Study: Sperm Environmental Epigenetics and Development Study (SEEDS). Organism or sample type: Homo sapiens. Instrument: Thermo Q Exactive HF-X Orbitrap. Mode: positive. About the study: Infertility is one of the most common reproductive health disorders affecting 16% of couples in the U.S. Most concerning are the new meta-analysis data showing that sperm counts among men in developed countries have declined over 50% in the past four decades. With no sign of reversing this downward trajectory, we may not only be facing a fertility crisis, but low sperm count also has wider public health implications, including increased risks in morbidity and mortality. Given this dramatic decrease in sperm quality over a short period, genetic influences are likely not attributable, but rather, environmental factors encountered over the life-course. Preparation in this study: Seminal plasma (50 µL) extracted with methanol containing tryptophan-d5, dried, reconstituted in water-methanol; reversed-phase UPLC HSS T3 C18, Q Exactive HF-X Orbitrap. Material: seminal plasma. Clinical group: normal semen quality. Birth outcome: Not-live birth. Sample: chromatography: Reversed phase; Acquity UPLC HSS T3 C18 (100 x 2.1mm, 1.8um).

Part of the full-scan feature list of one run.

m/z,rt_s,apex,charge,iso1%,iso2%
166.9849,419,9.7e6,-,-,-
486.0257,419,6.6e6,-,-,-
486.2765,419,5.9e6,-,-,-
759.1203,419,2.0e6,-,-,-
758.8688,419,2.0e6,-,-,-
169.0838,419,1.6e6,-,-,-
520.2877,419,1.5e6,3,81,-
758.6184,419,1.0e6,-,-,-
129.0911,419,9.0e5,-,-,-
300.2167,421,3.2e6,-,-,-
240.1593,421,2.0e6,-,-,-
605.3068,421,1.6e6,-,-,-
605.0552,421,1.6e6,2,90,-
810.4055,421,1.3e6,-,-,-
648.0331,421,9.7e5,-,-,-
508.3019,422,2.3e7,-,-,-
272.1854,422,3.3e6,-,-,-
500.7803,422,3.1e6,2,62,-
500.5298,422,3.0e6,2,94,-
647.6567,422,2.2e6,-,-,-
520.9591,422,2.1e6,-,-,-
555.2779,422,2.1e6,-,-,-
647.4900,422,2.0e6,3,89,-
854.4173,422,1.4e6,-,-,-
776.3979,422,8.5e5,-,-,-
232.1619,424,2.0e6,-,-,-
759.3715,424,2.0e6,-,-,-
759.6233,424,1.8e6,-,-,-
759.8733,424,8.8e5,-,-,-
678.0868,424,7.4e5,-,-,-
193.0836,425,6.1e6,1,10,-
778.2322,425,1.5e6,3,82,-
778.3996,425,1.4e6,-,-,-
444.3271,425,1.3e6,2,38,-
933.8787,425,1.2e6,-,-,-
504.2706,425,1.0e6,-,-,-
934.0790,425,1.0e6,-,-,-
933.6778,425,7.9e5,-,-,-
153.0911,425,7.9e5,-,-,-
778.7339,425,7.7e5,-,-,-
254.1624,427,8.4e6,2,22,-
486.5291,427,5.7e6,2,45,-
486.7800,427,4.5e6,-,-,-
563.3079,427,2.4e6,-,-,-
173.0288,428,2.1e7,-,-,-
577.7671,428,5.5e6,-,-,-
577.5162,428,4.6e6,2,59,-
703.3590,428,3.2e6,3,123,-
656.7297,428,2.1e6,-,-,-
656.9304,428,1.9e6,-,-,-
820.6604,428,1.5e6,-,-,-
656.5291,428,1.4e6,-,-,-
820.9115,428,1.4e6,-,-,-
506.2863,430,1.8e7,1,28,-
241.1671,430,2.6e6,-,-,-
677.3327,430,1.0e6,2,104,-
213.1097,430,1.0e6,-,-,-
211.1440,432,4.0e6,-,-,-
633.0435,433,2.1e7,-,-,-
749.8924,433,2.0e7,-,-,-
642.6226,433,1.9e7,-,-,-
642.7659,433,1.7e7,-,-,-
642.4795,433,1.3e7,-,-,-
642.9090,433,1.2e7,-,-,-
749.2244,433,1.2e7,1,46,12
632.4710,433,1.2e7,-,-,-
633.1867,433,1.0e7,-,-,-
562.4207,433,1.0e7,-,-,-
562.2954,433,7.8e6,-,-,-
562.5459,433,6.6e6,-,-,-
255.1701,433,6.2e6,2,31,-
642.3362,433,5.7e6,-,-,-
562.6712,433,4.7e6,-,-,-
482.3307,433,3.0e6,-,-,-
246.1650,433,9.8e5,-,-,-
584.3113,433,7.7e5,-,-,-
509.3335,433,7.7e5,-,-,-
885.8588,435,1.9e7,-,-,-
479.2752,435,1.5e7,-,-,-
885.0570,435,1.2e7,1,81,-
394.2586,435,1.1e7,1,23,-
899.4702,435,9.1e6,-,-,-
899.2697,435,9.0e6,-,-,-
899.0690,435,8.1e6,1,18,-
899.6707,435,5.6e6,-,-,-
751.5585,435,4.3e6,-,-,-
751.3914,435,3.7e6,3,91,-
644.4804,435,3.6e6,-,-,-
899.8713,435,3.2e6,-,-,-
898.8683,435,3.0e6,-,-,-
644.3368,435,3.0e6,-,-,-
751.8929,435,2.4e6,-,-,-
563.9205,435,2.3e6,-,-,-
644.1938,435,2.1e6,-,-,-
563.7950,435,2.1e6,-,-,-
564.0462,435,1.8e6,-,-,-
436.2692,435,1.7e6,1,23,-
644.6231,435,1.5e6,-,-,-
745.3868,436,2.3e7,-,-,-
745.2199,436,1.9e7,3,107,-
894.2631,436,1.8e7,-,-,-
894.4636,436,1.5e7,-,-,-
894.0628,436,1.4e7,-,-,-
745.7210,436,1.4e7,-,-,-
794.0029,436,1.2e7,-,-,-
794.2035,436,1.2e7,-,-,-
794.4040,436,9.8e6,-,-,-
639.0468,436,9.2e6,-,-,-
894.6645,436,8.7e6,-,-,-
638.9034,436,8.6e6,-,-,-
639.1900,436,7.8e6,-,-,-
745.0529,436,7.7e6,1,48,-
794.6046,436,5.8e6,-,-,-
894.8646,436,5.4e6,-,-,-
893.8622,436,5.4e6,-,-,-
639.3332,436,4.8e6,-,-,-
808.0153,436,3.9e6,-,-,-
808.2162,436,3.7e6,-,-,-
807.8150,436,3.7e6,-,-,-
639.4763,436,3.4e6,-,-,-
638.7605,436,3.2e6,-,-,-
559.4169,436,2.6e6,-,-,-
662.3381,436,2.2e6,-,-,-
901.8712,436,1.8e6,-,-,-
901.6703,436,1.7e6,-,-,-
548.0437,436,1.5e6,-,-,-
547.7931,436,1.5e6,-,-,-
225.1096,436,1.4e6,-,-,-
902.0716,436,1.2e6,-,-,-
564.1713,436,8.8e5,-,-,-
479.3114,438,1.5e7,1,27,-
953.9787,438,4.6e6,3,97,-
953.8113,438,3.1e6,3,172,-
486.7798,438,2.8e6,-,-,-
802.8081,438,2.7e6,-,-,-
661.3352,438,2.4e6,-,-,-
817.8396,438,1.4e6,-,-,-
621.5218,438,1.1e6,-,-,-
901.2685,438,7.4e5,-,-,-
606.3120,439,1.9e7,-,-,-
239.0888,439,8.1e6,-,-,-
616.3248,439,4.6e6,-,-,-
616.5254,439,3.3e6,-,-,-
616.1243,439,2.6e6,-,-,-
808.4154,439,2.5e6,-,-,-
272.6199,439,2.2e6,-,-,-
616.7260,439,1.9e6,-,-,-
513.7721,439,1.8e6,-,-,-
656.8656,439,1.8e6,2,114,-
513.9393,439,1.7e6,-,-,-
703.6884,439,1.7e6,3,129,-
657.1162,439,1.6e6,2,100,-
217.1070,439,1.2e6,-,-,-
671.6210,439,8.7e5,2,112,-
481.3271,441,1.1e7,-,-,-
548.5471,441,2.1e6,-,-,-
548.2961,441,1.6e6,-,-,-
392.1813,441,1.2e6,-,-,-
609.8324,441,7.7e5,-,-,-
408.2378,443,2.1e7,-,-,-
196.0029,443,1.4e7,-,-,-
508.3019,443,1.3e7,-,-,-
520.7690,443,1.4e6,-,-,-
226.1413,443,1.0e6,-,-,-
365.1932,443,9.6e5,-,-,-
497.3222,446,6.3e6,-,-,-
627.5815,446,2.3e6,-,-,-
627.3311,446,1.9e6,2,95,-
621.7228,446,8.1e5,-,-,-
173.0288,447,2.1e7,-,-,-
481.2909,447,1.9e7,-,-,-
624.7215,447,6.2e6,1,17,-
624.9226,447,6.0e6,-,-,-
885.8555,447,5.2e6,-,-,-
625.1239,447,5.0e6,-,-,-
738.3805,447,3.9e6,-,-,-
780.6503,447,3.5e6,2,73,-
624.5209,447,3.4e6,-,-,-
800.4000,447,2.9e6,3,128,-
738.5477,447,2.8e6,-,-,-
780.3999,447,2.4e6,2,144,-
565.3235,447,2.2e6,-,-,-
211.1440,447,2.0e6,-,-,-
521.1043,447,1.1e6,-,-,-
520.6020,447,9.7e5,3,104,-
886.4573,447,9.3e5,-,-,-
643.0498,447,8.9e5,-,-,-
163.9766,449,1.9e7,-,-,-
196.0029,449,1.5e7,-,-,-
166.9849,449,1.1e7,-,-,-
546.2598,449,7.8e6,-,-,-
886.0562,449,3.2e6,-,-,-
886.2567,449,2.2e6,-,-,-
241.0681,451,4.4e6,-,-,-
498.2683,451,1.5e6,-,-,-
480.2591,452,1.5e7,-,-,-
409.2194,452,5.1e6,-,-,-
625.3247,452,3.6e6,-,-,-
625.5255,452,2.5e6,-,-,-
781.4046,452,2.1e6,-,-,-
